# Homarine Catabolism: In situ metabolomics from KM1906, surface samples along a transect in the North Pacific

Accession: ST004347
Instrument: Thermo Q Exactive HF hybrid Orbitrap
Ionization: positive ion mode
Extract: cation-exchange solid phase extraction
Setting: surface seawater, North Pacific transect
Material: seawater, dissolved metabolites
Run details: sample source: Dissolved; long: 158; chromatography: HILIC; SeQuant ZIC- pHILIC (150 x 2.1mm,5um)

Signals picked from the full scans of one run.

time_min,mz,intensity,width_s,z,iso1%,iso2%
3.74,207.089,2.5e4,39,-,-,-
3.74,143.107,1.8e4,32,-,-,-
3.74,267.076,1.7e4,19,-,-,-
3.74,122.071,1.7e4,8,-,-,-
3.74,202.144,1.6e4,5,-,-,-
3.76,99.068,6.5e4,21,-,-,-
3.76,123.055,2.5e4,26,-,-,-
3.76,85.051,2.2e4,16,-,-,-
3.76,71.050,2.0e4,12,-,-,-
3.76,227.292,1.9e4,26,-,-,-
3.76,399.395,1.6e4,9,-,-,-
3.76,106.065,1.6e4,7,-,-,-
3.77,127.043,3.8e4,34,-,-,-
3.77,128.046,3.3e4,25,-,-,-
3.77,228.123,2.4e4,4,-,-,-
3.77,216.123,2.1e4,27,-,-,-
3.77,101.035,1.9e4,9,-,-,-
3.77,144.077,1.7e4,29,-,-,-
3.79,366.051,5.0e4,24,-,-,-
3.79,84.045,2.6e4,39,-,-,-
3.79,119.061,2.3e4,32,-,-,-
3.80,125.037,7.5e4,34,-,-,-
3.80,136.039,3.5e4,24,-,-,-
3.80,118.075,3.0e4,21,-,-,-
3.80,150.027,1.9e4,29,-,-,-
3.80,84.081,1.8e4,22,-,-,-
3.80,72.045,1.8e4,25,-,-,-
3.80,70.041,1.7e4,10,-,-,-
3.82,127.050,1.0e5,32,-,-,-
3.82,165.066,4.2e4,33,-,-,-
3.82,138.091,1.9e4,42,-,-,-
3.82,196.097,1.9e4,5,-,-,-
3.82,144.081,1.9e4,12,-,-,-
3.82,302.305,1.6e4,21,-,-,-
3.82,150.091,1.6e4,10,-,-,-
3.83,129.066,1.9e4,47,-,-,-
3.83,189.148,1.6e4,11,-,-,-
3.85,105.045,3.7e4,42,-,-,-
3.86,118.123,8.2e4,45,-,-,-
3.86,130.053,6.5e4,11,-,-,-
3.86,131.057,5.8e4,32,-,-,-
3.86,230.248,5.8e4,144,-,-,-
3.86,129.056,2.4e4,15,-,-,-
3.86,340.348,1.9e4,53,-,-,-
3.86,382.877,1.9e4,14,-,-,-
3.86,139.058,1.8e4,41,-,-,-
3.86,194.997,1.8e4,22,-,-,-
3.86,198.149,1.8e4,32,-,-,-
3.86,122.071,1.6e4,16,-,-,-
3.88,159.999,3.9e4,21,-,-,-
3.88,128.053,3.2e4,29,-,-,-
3.88,188.092,1.8e4,12,-,-,-
3.88,179.064,1.8e4,20,-,-,-
3.88,186.149,1.7e4,79,-,-,-
3.88,316.285,1.6e4,45,-,-,-
3.89,160.097,3.7e4,77,-,-,-
3.89,182.118,3.6e4,12,-,-,-
3.89,73.040,1.9e4,34,-,-,-
3.89,265.061,1.8e4,13,-,-,-
3.89,172.133,1.7e4,7,-,-,-
3.89,316.188,1.6e4,4,-,-,-
3.89,181.014,1.6e4,10,-,-,-
3.91,126.040,3.6e4,31,-,-,-
3.91,165.139,1.8e4,10,-,-,-
3.91,227.201,1.6e4,21,-,-,-
3.93,161.005,5.5e4,24,-,-,-
3.93,552.871,2.6e4,25,-,-,-
3.93,117.041,2.3e4,18,-,-,-
3.93,199.054,2.2e4,79,-,-,-
3.93,360.180,2.2e4,43,-,-,-
3.93,192.123,1.8e4,27,-,-,-
3.93,123.081,1.8e4,6,-,-,-
3.94,209.013,2.5e4,125,-,-,-
3.94,202.217,2.3e4,19,-,-,-
3.94,709.515,1.8e4,19,-,-,-
3.94,337.329,1.6e4,6,-,-,-
3.96,315.301,4.5e4,58,-,-,-
3.96,162.066,3.1e4,57,-,-,-
3.96,158.081,2.5e4,76,-,-,-
3.96,228.123,2.1e4,50,-,-,-
3.96,199.049,1.8e4,72,-,-,-
3.97,140.045,2.0e4,18,-,-,-
3.99,391.961,3.1e4,54,-,-,-
3.99,383.114,2.7e4,19,-,-,-
3.99,273.253,1.9e4,23,-,-,-
4.00,89.080,9.7e4,13,-,-,-
4.00,338.056,3.7e4,15,-,-,-
4.02,122.024,2.5e4,30,-,-,-
4.02,130.065,2.0e4,12,-,-,-
4.02,140.082,2.0e4,27,-,-,-
4.02,94.029,1.7e4,17,-,-,-
4.03,399.891,2.2e4,20,-,-,-
4.03,126.074,2.0e4,69,-,-,-
4.03,438.379,1.9e4,16,-,-,-
4.03,167.081,1.8e4,24,-,-,-
4.03,382.877,1.7e4,15,-,-,-
4.05,130.053,4.3e4,7,-,-,-
4.05,141.066,2.2e4,37,-,-,-
4.06,183.102,2.5e4,31,-,-,-
4.10,218.072,2.5e4,41,-,-,-
4.10,200.968,1.8e4,10,-,-,-
4.10,136.112,1.7e4,4,-,-,-
4.11,401.887,1.9e4,15,-,-,-
4.11,84.045,1.9e4,14,-,-,-
4.11,222.112,1.7e4,19,-,-,-
4.11,194.997,1.6e4,6,-,-,-
4.13,202.144,2.6e4,36,-,-,-
4.13,141.091,2.2e4,33,-,-,-
4.13,289.248,2.1e4,56,-,-,-
4.13,343.154,1.9e4,18,-,-,-
4.13,153.077,1.8e4,22,-,-,-
4.14,165.139,1.7e4,43,-,-,-
4.16,170.045,4.4e4,20,-,-,-
4.16,154.050,3.0e4,47,-,-,-
4.16,251.223,1.8e4,15,-,-,-
4.16,184.133,1.8e4,29,-,-,-
4.16,166.086,1.6e4,11,-,-,-
4.17,115.087,4.1e4,32,-,-,-
4.17,288.113,2.2e4,42,-,-,-
4.19,216.095,3.5e4,94,-,-,-
4.19,334.310,2.2e4,18,-,-,-
4.19,239.128,2.0e4,33,-,-,-
4.19,533.280,1.8e4,7,-,-,-
4.19,227.200,1.7e4,36,-,-,-
4.20,140.034,1.1e5,34,-,-,-
4.22,168.065,2.4e4,71,-,-,-
4.22,160.023,2.1e4,13,-,-,-
4.22,278.203,1.6e4,10,-,-,-
4.24,166.080,2.5e4,33,-,-,-
4.24,179.064,1.7e4,13,-,-,-
4.25,158.096,1.6e4,7,-,-,-
4.27,384.358,3.2e4,134,-,-,-
4.27,143.107,2.1e4,32,-,-,-
4.27,230.065,1.8e4,5,-,-,-
4.27,185.117,1.8e4,7,-,-,-
4.27,258.279,1.6e4,6,-,-,-
4.27,381.384,1.6e4,19,-,-,-
4.28,135.055,2.2e4,24,-,-,-
4.28,212.033,2.0e4,35,-,-,-
4.28,144.927,2.0e4,52,-,-,-
4.28,249.185,1.8e4,8,-,-,-
4.28,227.212,1.8e4,34,-,-,-
4.30,196.091,3.0e4,13,-,-,-
4.30,193.060,2.9e4,38,-,-,-
4.30,121.101,1.9e4,21,-,-,-
4.30,140.053,1.7e4,27,-,-,-
4.30,169.086,1.6e4,11,-,-,-
4.30,104.037,1.6e4,20,-,-,-
4.31,112.051,5.0e4,40,-,-,-
4.31,141.091,2.3e4,18,-,-,-
4.31,113.035,2.0e4,30,-,-,-
4.31,371.327,1.6e4,17,-,-,-
4.31,180.982,1.6e4,6,-,-,-
4.33,204.066,1.8e4,65,-,-,-
4.34,136.051,3.0e4,29,-,-,-
4.34,218.936,1.8e4,47,-,-,-
4.34,94.029,1.7e4,10,-,-,-
4.34,268.154,1.7e4,42,-,-,-
4.34,278.211,1.6e4,40,-,-,-
4.36,172.039,9.2e4,38,1,16,-
4.36,405.135,6.5e4,28,1,25,-
4.36,552.870,2.0e4,16,-,-,-
4.36,399.891,1.9e4,35,-,-,-
4.36,123.055,1.7e4,11,-,-,-
4.38,235.108,2.9e4,40,-,-,-
4.38,246.243,1.8e4,33,-,-,-
4.38,189.148,1.6e4,28,-,-,-
4.39,112.040,3.2e4,34,-,-,-
4.39,117.066,2.3e4,22,-,-,-
4.39,230.045,1.8e4,40,-,-,-
4.39,273.253,1.8e4,16,-,-,-
4.39,267.960,1.7e4,24,-,-,-
4.39,157.086,1.7e4,21,-,-,-
4.41,709.515,2.0e4,18,-,-,-
4.42,143.054,3.2e4,21,-,-,-
4.44,150.085,3.0e4,40,-,-,-
4.44,88.096,1.9e4,49,-,-,-
4.44,265.061,1.7e4,12,-,-,-
4.44,202.107,1.7e4,24,-,-,-
4.45,186.066,4.3e4,29,-,-,-
4.45,208.181,1.9e4,30,-,-,-
4.47,356.279,2.3e4,58,-,-,-
4.47,84.081,2.0e4,24,-,-,-
4.47,371.327,2.0e4,18,-,-,-
4.47,130.065,1.9e4,56,-,-,-
4.48,278.903,2.6e4,36,-,-,-
4.48,438.379,2.2e4,51,-,-,-
4.48,160.133,2.1e4,77,-,-,-
4.48,302.305,1.7e4,28,-,-,-
4.48,144.081,1.6e4,20,-,-,-
4.50,170.118,1.8e4,9,-,-,-
4.52,200.070,5.2e4,37,-,-,-
4.52,215.045,2.2e4,46,-,-,-
4.52,200.968,1.9e4,20,-,-,-
4.52,179.064,1.7e4,7,-,-,-
4.53,105.034,2.1e4,55,-,-,-
4.55,98.051,7.7e4,6,-,-,-
4.56,198.149,1.8e4,36,-,-,-
4.56,251.985,1.7e4,88,-,-,-
4.56,134.118,1.6e4,12,-,-,-
4.58,244.263,3.3e4,115,-,-,-
4.58,141.983,2.3e4,96,-,-,-
4.58,171.101,1.8e4,13,-,-,-
4.58,157.097,1.7e4,38,-,-,-
4.58,226.211,1.6e4,8,-,-,-
4.59,200.128,3.8e4,58,-,-,-
4.59,216.095,2.6e4,6,-,-,-
4.59,105.070,1.9e4,14,-,-,-
4.59,533.280,1.9e4,24,-,-,-
4.59,334.310,1.7e4,14,-,-,-
4.61,193.095,2.0e4,16,-,-,-
4.61,382.877,1.7e4,8,-,-,-
4.61,469.938,1.7e4,29,-,-,-
4.62,218.211,2.3e4,68,-,-,-
4.62,251.223,2.1e4,40,-,-,-
4.62,166.086,1.8e4,10,-,-,-
4.62,203.045,1.6e4,12,-,-,-
4.64,208.118,2.1e4,30,-,-,-
4.64,132.121,1.7e4,50,-,-,-
4.65,140.071,3.0e4,40,-,-,-
4.65,187.999,2.3e4,11,-,-,-
4.67,273.089,9.2e4,35,-,-,-
4.67,288.253,1.6e4,18,-,-,-
4.69,124.076,1.6e4,6,-,-,-
4.70,127.073,9.4e4,18,-,-,-
4.70,113.046,3.9e4,4,-,-,-
4.70,186.008,2.5e4,27,-,-,-
4.70,84.081,2.3e4,26,-,-,-
4.70,71.050,2.2e4,6,-,-,-
4.70,199.054,2.2e4,33,-,-,-
4.70,213.113,1.9e4,11,-,-,-
4.72,120.056,6.4e4,10,-,-,-
4.72,98.045,6.3e4,11,-,-,-
4.72,69.045,5.6e4,19,-,-,-
4.72,123.055,4.4e4,18,-,-,-
4.72,226.053,4.3e4,60,-,-,-
4.72,107.061,4.1e4,18,-,-,-
4.72,84.056,3.7e4,11,-,-,-
4.72,97.051,3.7e4,20,-,-,-
4.72,145.040,3.5e4,22,-,-,-
4.72,246.133,3.2e4,26,-,-,-
4.72,113.071,2.7e4,36,-,-,-
4.72,493.327,2.7e4,45,-,-,-
4.72,106.065,2.6e4,18,-,-,-
4.73,150.027,2.3e4,49,-,-,-
4.73,153.077,1.9e4,27,-,-,-
4.75,111.067,3.0e4,18,-,-,-
4.75,273.975,2.1e4,20,-,-,-
4.76,164.053,6.3e4,40,-,-,-
4.76,108.045,1.8e4,27,-,-,-
4.78,100.052,5.2e4,24,-,-,-
4.78,186.185,2.6e4,41,-,-,-
4.78,339.088,2.0e4,35,-,-,-
4.78,172.883,1.7e4,12,-,-,-
4.78,278.211,1.6e4,5,-,-,-
4.79,101.108,2.4e4,55,-,-,-
4.79,302.305,2.0e4,8,-,-,-
4.79,115.076,2.0e4,34,-,-,-
4.79,428.275,1.8e4,40,-,-,-
4.79,150.091,1.7e4,33,-,-,-
4.79,194.997,1.6e4,7,-,-,-
4.79,128.143,1.6e4,16,-,-,-
4.79,173.128,1.6e4,11,-,-,-
4.81,101.062,4.1e4,26,-,-,-
4.81,148.112,3.1e4,61,-,-,-
4.81,147.055,3.0e4,45,-,-,-
4.81,206.140,2.9e4,42,-,-,-
4.81,60.058,2.4e4,56,-,-,-
4.81,382.130,2.2e4,90,-,-,-
4.81,158.096,2.1e4,38,-,-,-
4.81,268.104,1.8e4,25,-,-,-
4.81,142.004,1.7e4,42,-,-,-
4.81,170.117,1.7e4,34,-,-,-
4.81,154.123,1.7e4,6,-,-,-
4.81,230.064,1.6e4,12,-,-,-
4.82,101.055,7.9e4,19,-,-,-
4.82,141.047,7.1e4,22,-,-,-
4.82,148.993,4.6e4,27,-,-,-
4.82,100.058,4.5e4,27,-,-,-
4.82,98.985,4.1e4,186,-,-,-
4.82,146.064,3.0e4,29,-,-,-
4.82,230.084,2.1e4,12,-,-,-
4.82,170.154,1.9e4,36,-,-,-
4.82,394.352,1.8e4,26,-,-,-
4.82,140.082,1.7e4,33,-,-,-
4.84,146.081,7.2e4,54,-,-,-
4.84,388.212,3.0e4,65,-,-,-
4.84,160.023,2.1e4,27,-,-,-
4.84,154.119,2.0e4,19,-,-,-
4.84,338.056,2.0e4,27,-,-,-
4.84,330.264,1.6e4,12,-,-,-
4.86,99.055,8.6e4,51,-,-,-
4.86,285.200,5.2e4,39,-,-,-
4.86,288.113,2.1e4,47,-,-,-
4.86,113.060,1.9e4,51,-,-,-
4.86,152.128,1.7e4,7,-,-,-
4.87,181.014,2.4e4,63,-,-,-
4.87,228.123,1.8e4,26,-,-,-
4.87,318.300,1.8e4,27,-,-,-
4.87,187.108,1.7e4,18,-,-,-
4.87,167.045,1.6e4,14,-,-,-
4.89,520.355,9.1e4,23,1,35,-
4.89,99.048,6.1e4,27,-,-,-
4.89,355.368,2.9e4,67,-,-,-
4.89,167.081,2.0e4,17,-,-,-
4.89,264.159,1.8e4,20,-,-,-
4.89,469.938,1.7e4,18,-,-,-
4.90,312.229,3.7e4,27,-,-,-
4.90,300.998,3.1e4,23,-,-,-
4.90,123.941,2.6e4,26,-,-,-
4.90,89.060,1.9e4,44,-,-,-
4.90,148.039,1.9e4,26,-,-,-
4.90,164.971,1.6e4,41,-,-,-
4.90,213.094,1.6e4,38,-,-,-
4.92,257.153,4.6e4,27,-,-,-
4.92,213.160,2.2e4,130,-,-,-
4.92,111.081,2.2e4,28,-,-,-
4.92,239.081,2.0e4,12,-,-,-
4.92,211.096,1.9e4,13,-,-,-
4.92,115.050,1.7e4,20,-,-,-
4.92,134.096,1.6e4,11,-,-,-
4.93,216.020,2.7e4,25,-,-,-
4.93,144.077,2.0e4,28,-,-,-
4.93,427.108,1.9e4,26,-,-,-
4.93,81.070,1.8e4,16,-,-,-
4.95,187.050,3.8e4,33,-,-,-
4.95,194.959,3.0e4,31,-,-,-
4.95,316.284,2.0e4,19,-,-,-
4.95,123.092,1.7e4,6,-,-,-
4.95,240.232,1.6e4,8,-,-,-
4.95,127.112,1.6e4,18,-,-,-
4.96,131.043,2.9e4,18,-,-,-
4.96,358.234,2.5e4,30,-,-,-
4.96,180.102,2.1e4,22,-,-,-
4.98,192.944,5.9e4,28,-,-,-
4.98,251.991,5.3e4,317,-,-,-
4.98,217.061,3.4e4,14,-,-,-
4.98,193.134,2.6e4,174,-,-,-
4.98,181.122,2.5e4,46,-,-,-
4.98,71.069,2.4e4,53,-,-,-
4.98,116.053,2.2e4,44,-,-,-
4.98,246.243,2.0e4,23,-,-,-
4.98,362.899,1.9e4,25,-,-,-
4.98,186.149,1.8e4,15,-,-,-
4.98,136.112,1.7e4,36,-,-,-
4.99,277.922,4.0e4,29,-,-,-
4.99,343.154,2.2e4,56,-,-,-
4.99,456.883,2.0e4,32,-,-,-
5.01,115.070,1.6e4,20,-,-,-
5.02,399.109,3.6e4,50,-,-,-
5.02,151.096,2.1e4,42,-,-,-
5.02,249.185,1.8e4,10,-,-,-
5.02,182.027,1.7e4,14,-,-,-
5.04,105.045,3.8e4,21,-,-,-
5.04,404.032,2.9e4,30,-,-,-
5.04,191.164,2.6e4,30,-,-,-
5.04,149.117,2.6e4,19,-,-,-
5.04,273.253,1.8e4,22,-,-,-
5.04,138.091,1.6e4,8,-,-,-
5.06,135.096,9.4e4,7,-,-,-
5.06,275.277,1.8e4,25,-,-,-
5.07,223.096,4.2e4,25,-,-,-
5.07,237.100,3.4e4,26,-,-,-
5.07,210.112,2.1e4,42,-,-,-
5.07,255.110,2.1e4,18,-,-,-
5.07,143.107,2.0e4,32,-,-,-
5.07,109.065,1.7e4,44,-,-,-
5.09,128.071,5.4e4,46,-,-,-
5.09,171.102,2.4e4,17,-,-,-
5.09,84.045,2.2e4,35,-,-,-
5.09,189.148,1.7e4,18,-,-,-
5.10,134.090,5.3e4,9,-,-,-
5.10,196.957,3.1e4,23,-,-,-
5.10,216.159,1.7e4,14,-,-,-
5.10,460.269,1.7e4,23,-,-,-
5.12,289.248,2.4e4,25,-,-,-
5.13,319.055,3.9e4,39,-,-,-
5.13,100.040,2.9e4,45,-,-,-
5.13,184.133,1.9e4,13,-,-,-
5.13,208.181,1.9e4,17,-,-,-
5.13,104.107,1.7e4,9,-,-,-
5.15,101.079,1.6e4,14,-,-,-
5.16,168.065,1.6e4,16,-,-,-
5.16,193.095,1.6e4,20,-,-,-
5.18,143.083,1.2e5,5,-,-,-
5.18,104.037,2.0e4,9,-,-,-
5.18,84.081,1.8e4,15,-,-,-
5.18,181.097,1.6e4,7,-,-,-
5.19,136.051,9.4e4,8,-,-,-
5.19,199.054,2.1e4,12,-,-,-
5.19,493.327,1.9e4,17,-,-,-
5.21,334.310,1.7e4,31,-,-,-
5.21,134.118,1.6e4,11,-,-,-
5.22,141.113,7.6e4,13,-,-,-
5.22,357.098,2.9e4,72,-,-,-
5.24,239.081,2.7e4,14,-,-,-
5.24,159.030,2.6e4,183,-,-,-
5.24,185.154,1.7e4,38,-,-,-
5.24,251.985,1.7e4,33,-,-,-
5.26,180.096,5.1e4,20,-,-,-
